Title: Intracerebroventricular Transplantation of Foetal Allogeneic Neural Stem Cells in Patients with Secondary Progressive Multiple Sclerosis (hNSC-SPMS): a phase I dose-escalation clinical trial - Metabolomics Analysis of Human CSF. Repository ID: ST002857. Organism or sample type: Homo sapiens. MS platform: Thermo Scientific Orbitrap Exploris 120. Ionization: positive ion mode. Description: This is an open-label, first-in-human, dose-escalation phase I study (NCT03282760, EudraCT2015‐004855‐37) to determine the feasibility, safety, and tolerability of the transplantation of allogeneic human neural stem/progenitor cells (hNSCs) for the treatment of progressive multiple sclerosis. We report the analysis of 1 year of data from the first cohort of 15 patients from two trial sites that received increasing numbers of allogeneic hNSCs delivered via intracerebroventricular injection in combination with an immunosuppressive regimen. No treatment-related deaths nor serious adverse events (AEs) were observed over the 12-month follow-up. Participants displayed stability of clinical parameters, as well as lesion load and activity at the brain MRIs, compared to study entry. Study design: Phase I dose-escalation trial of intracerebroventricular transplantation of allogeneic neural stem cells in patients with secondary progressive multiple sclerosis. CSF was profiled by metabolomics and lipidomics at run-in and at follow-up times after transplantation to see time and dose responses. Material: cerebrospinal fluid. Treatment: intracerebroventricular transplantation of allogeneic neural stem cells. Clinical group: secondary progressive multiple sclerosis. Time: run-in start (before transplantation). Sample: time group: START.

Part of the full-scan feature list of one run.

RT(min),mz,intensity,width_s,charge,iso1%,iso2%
2.93,635.130,1.2e5,2,1,56,-
2.93,383.204,5.5e4,18,-,-,-
2.93,297.242,5.3e4,6,-,-,-
2.93,857.185,5.1e4,2,-,-,-
2.93,293.209,4.7e4,8,-,-,-
2.93,780.191,9.0e4,1,-,-,-
2.93,732.225,9.0e4,1,-,-,-
2.93,753.589,5.1e4,6,-,-,-
2.93,755.068,4.8e4,5,-,-,-
2.93,803.540,8.8e4,4,-,-,-
2.93,575.106,8.0e4,2,-,-,-
2.94,784.078,2.0e5,3,-,-,-
2.94,769.560,1.8e5,6,2,77,-
2.94,751.573,9.9e4,2,-,-,-
2.94,635.148,8.4e4,4,-,-,-
2.94,817.560,6.9e4,7,-,-,-
2.94,814.546,6.3e4,3,-,-,-
2.94,767.069,6.0e4,4,-,-,-
2.94,227.955,5.6e4,2,-,-,-
2.94,427.220,5.5e4,15,-,-,-
2.94,132.102,5.1e4,13,-,-,-
2.94,536.166,5.0e4,3,-,-,-
2.94,798.092,4.9e4,2,-,-,-
2.94,702.214,4.1e5,7,-,-,-
2.94,796.077,2.7e5,7,2,90,-
2.94,582.208,2.0e5,3,1,42,27
2.94,610.185,1.7e5,5,1,59,34
2.94,754.061,9.0e4,4,-,-,-
2.94,841.062,6.4e4,2,2,69,-
2.94,141.102,5.7e4,22,-,-,-
2.94,917.531,5.6e4,7,-,-,-
2.94,110.522,5.6e4,5,-,-,-
2.94,229.141,5.5e4,3,-,-,-
2.94,901.574,5.2e4,5,-,-,-
2.94,896.041,4.6e4,2,-,-,-
2.95,793.560,4.1e5,8,-,-,-
2.95,781.054,2.7e5,7,-,-,-
2.95,147.977,2.7e5,19,-,-,-
2.95,756.555,2.5e5,14,-,-,-
2.95,783.070,2.5e5,6,-,-,-
2.95,766.575,1.6e5,12,-,-,-
2.95,799.162,1.4e5,4,1,66,-
2.95,352.291,1.3e5,7,-,-,-
2.95,795.207,1.2e5,3,1,66,34
2.95,877.574,7.3e4,11,-,-,-
2.95,145.979,5.2e5,11,-,-,-
2.95,808.077,2.5e5,7,-,-,-
2.95,708.170,2.0e5,11,-,-,-
2.95,840.158,1.4e5,2,-,-,-
2.95,481.157,1.4e5,10,-,-,-
2.95,294.939,1.3e5,7,-,-,-
2.95,821.085,9.6e4,9,1,59,-
2.95,765.054,8.2e4,2,-,-,-
2.95,745.558,6.4e4,8,-,-,-
2.95,779.571,4.7e4,4,-,-,-
2.96,703.215,2.5e5,6,-,-,-
2.96,794.207,1.4e5,3,-,-,-
2.96,753.556,1.0e5,4,-,-,-
2.96,131.962,8.6e4,7,-,-,-
2.96,88.076,6.9e4,22,-,-,-
2.96,628.500,6.8e4,2,-,-,-
2.96,109.023,6.2e4,2,-,-,-
2.96,149.997,6.1e4,7,-,-,-
2.96,687.186,5.5e4,4,-,-,-
2.96,114.066,4.8e4,4,-,-,-
2.96,800.080,4.6e4,6,-,-,-
2.96,785.653,7.1e4,10,-,-,-
2.96,161.997,7.1e4,4,-,-,-
2.96,589.429,5.8e4,3,-,-,-
2.97,614.143,2.9e5,2,1,51,38
2.97,619.098,2.0e5,2,1,57,44
2.97,687.167,1.6e5,2,1,59,35
2.97,597.117,8.2e4,2,-,-,-
2.97,775.157,8.0e4,4,-,-,-
2.97,801.161,7.2e4,4,-,-,-
2.97,174.128,1.7e5,22,-,-,-
2.97,809.085,1.3e5,5,-,-,-
2.97,584.474,9.2e4,2,-,-,-
2.97,133.960,5.1e4,9,-,-,-
2.97,898.555,4.9e4,23,-,-,-
2.97,799.576,4.9e4,3,-,-,-
2.97,819.574,1.5e5,9,-,-,-
2.97,686.187,7.5e4,4,-,-,-
2.97,100.112,6.2e4,17,-,-,-
2.97,667.177,6.0e4,2,-,-,-
2.97,757.622,5.1e4,1,-,-,-
2.98,540.447,1.6e5,3,1,32,-
2.98,763.236,5.3e4,5,-,-,-
2.98,82.048,5.0e4,14,-,-,-
2.98,429.089,4.1e5,2,1,27,23
2.98,545.403,1.5e5,4,-,-,-
2.98,761.239,1.0e5,7,-,-,-
2.98,797.183,9.4e4,3,1,80,-
2.98,352.793,7.0e4,5,-,-,-
2.98,818.061,6.3e4,7,-,-,-
2.98,732.225,6.1e4,2,-,-,-
2.99,343.286,5.1e5,7,2,47,-
2.99,83.060,3.3e5,2,-,-,-
2.99,447.100,2.8e5,2,1,35,25
2.99,87.092,1.0e5,3,-,-,-
2.99,763.595,6.1e4,11,-,-,-
2.99,797.624,6.0e4,15,-,-,-
2.99,852.561,5.0e4,11,-,-,-
2.99,256.263,1.9e5,1,-,-,-
2.99,810.092,8.3e4,6,-,-,-
2.99,743.578,5.4e4,22,-,-,-
2.99,163.996,5.4e4,7,-,-,-
2.99,807.636,4.7e4,5,-,-,-
3.00,105.954,7.6e5,3,-,-,-
3.00,102.128,3.1e5,26,-,-,-
3.00,501.377,2.4e5,4,1,31,-
3.00,771.573,1.1e5,7,-,-,-
3.00,144.962,7.7e4,1,-,-,-
3.00,496.421,2.0e5,4,1,30,-
3.00,820.076,1.3e5,7,-,-,-
3.00,685.187,1.2e5,5,-,-,-
3.00,792.228,1.0e5,3,1,69,-
3.00,213.142,7.6e4,23,-,-,-
3.00,113.964,5.6e4,20,-,-,-
3.01,797.588,1.0e5,8,-,-,-
3.01,753.054,1.0e5,7,-,-,-
3.01,765.193,5.8e4,8,-,-,-
3.01,457.350,5.6e5,2,1,24,-
3.01,782.062,3.9e5,7,-,-,-
3.01,452.395,2.5e5,2,1,34,-
3.01,760.238,1.6e5,8,-,-,-
3.01,762.236,1.0e5,4,-,-,-
3.01,368.425,6.9e4,15,-,-,-
3.01,620.100,6.5e4,2,-,-,-
3.01,730.595,5.9e4,15,-,-,-
3.01,621.096,4.8e4,1,-,-,-
3.01,291.193,4.7e4,8,-,-,-
3.01,597.117,4.6e4,2,-,-,-
3.02,408.369,3.2e5,2,1,30,-
3.02,819.069,1.6e5,3,-,-,-
3.02,217.105,7.2e4,8,-,-,-
3.02,765.054,6.3e4,3,-,-,-
3.02,833.652,5.0e4,8,-,-,-
3.02,413.324,6.1e5,2,1,22,-
3.02,154.990,1.5e5,19,-,-,-
3.02,771.070,1.3e5,7,-,-,-
3.02,391.342,6.1e4,2,-,-,-
3.02,282.279,4.7e4,1,-,-,-
3.02,171.149,9.2e4,22,-,-,-
3.02,798.093,4.8e4,4,-,-,-
3.03,369.298,3.0e5,5,1,24,-
3.03,455.335,8.6e4,2,-,-,-
3.03,110.522,5.6e4,4,-,-,-
3.03,695.097,5.4e4,2,-,-,-
3.03,552.636,5.4e4,22,-,-,-
3.03,364.342,1.6e5,1,-,-,-
3.03,742.576,1.1e5,14,-,-,-
3.04,375.063,5.0e4,1,-,-,-
3.04,820.621,4.9e4,8,-,-,-
3.04,114.074,5.6e5,2,-,-,-
3.04,523.098,4.8e5,2,1,39,27
3.04,733.558,2.2e5,16,1,34,19
3.04,657.112,2.1e5,2,1,59,35
3.04,705.581,1.4e5,15,-,-,-
3.04,613.148,1.3e5,1,-,-,-
3.04,769.594,1.3e5,11,-,-,-
3.04,563.075,8.8e4,1,-,-,-
3.04,546.114,8.4e4,1,-,-,-
3.04,475.004,8.4e4,1,-,-,-
3.04,618.154,7.2e4,1,-,-,-
3.04,507.066,5.1e4,1,-,-,-
3.04,375.564,4.6e4,1,-,-,-
3.05,706.173,1.9e5,2,-,-,-
3.05,764.160,1.9e5,2,1,70,43
3.05,711.128,1.8e5,1,1,61,56
3.05,840.158,1.7e5,3,-,-,-
3.05,841.159,1.5e5,3,1,76,46
3.05,579.106,1.4e5,4,1,47,-
3.05,725.099,9.0e4,1,1,48,-
3.05,846.114,4.9e4,4,-,-,-
3.05,901.574,4.8e4,14,-,-,-
3.05,762.181,1.2e5,3,1,61,50
3.05,729.591,1.1e5,16,-,-,-
3.05,796.621,9.6e4,11,-,-,-
3.05,573.147,7.3e4,1,-,-,-
3.05,746.607,7.0e4,4,1,52,-
3.05,568.192,6.2e4,2,-,-,-
3.05,847.112,5.2e4,2,-,-,-
3.05,297.243,5.0e4,6,-,-,-
3.06,799.162,2.8e5,2,1,66,53
3.06,794.207,2.7e5,2,1,64,60
3.06,745.155,2.7e5,3,1,66,48
3.06,727.144,8.6e4,2,1,65,46
3.06,88.112,7.9e4,11,-,-,-
3.06,746.570,6.8e4,6,-,-,-
3.06,745.594,5.6e4,6,-,-,-
3.06,642.211,4.7e4,2,-,-,-
3.06,649.146,6.7e5,2,1,48,33
3.06,80.050,5.1e5,22,-,-,-
3.06,783.167,1.6e5,2,1,76,55
3.06,778.212,9.3e4,3,-,-,-
3.06,112.018,7.4e4,4,-,-,-
3.06,110.522,6.6e4,6,-,-,-
3.06,743.175,5.8e4,4,-,-,-
3.06,744.176,5.1e4,4,-,-,-
